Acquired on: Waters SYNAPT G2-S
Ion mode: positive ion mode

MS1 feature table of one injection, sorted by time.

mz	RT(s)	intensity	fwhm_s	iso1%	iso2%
362.368	779	4.1e2	16	-	-
182.743	780	5.4e2	13	-	-
114.208	780	5.1e2	9	-	-
115.690	781	7.6e2	4	-	-
115.830	781	6.8e2	19	-	-
115.289	781	6.6e2	5	-	-
115.655	781	5.0e2	10	-	-
182.781	781	3.8e2	9	-	-
180.380	781	3.8e2	9	-	-
115.631	782	6.4e2	8	-	-
115.700	782	6.1e2	5	-	-
115.819	782	6.0e2	30	-	-
182.562	782	5.7e2	17	-	-
182.849	782	5.1e2	7	-	-
182.622	782	4.6e2	7	-	-
182.825	782	3.8e2	10	-	-
115.413	783	5.4e2	15	-	-
115.881	783	5.0e2	5	-	-
760.211	784	7.6e2	14	-	-
115.753	784	7.0e2	8	-	-
115.299	784	6.6e2	10	-	-
181.989	784	5.7e2	7	-	-
182.902	784	4.2e2	13	-	-
182.161	784	3.7e2	18	-	-
115.849	785	6.1e2	22	-	-
114.133	785	5.8e2	9	-	-
182.662	785	5.7e2	15	-	-
182.711	785	5.1e2	16	-	-
182.604	785	4.6e2	13	-	-
180.464	785	4.0e2	9	-	-
180.430	785	3.9e2	13	-	-
115.704	786	8.1e2	19	-	-
182.172	786	5.8e2	6	-	-
182.592	786	5.2e2	16	-	-
180.481	786	4.4e2	7	-	-
115.389	786	4.2e2	7	-	-
182.729	787	7.4e2	15	-	-
115.686	787	7.0e2	13	-	-
182.765	787	5.3e2	4	-	-
180.536	787	4.2e2	11	-	-
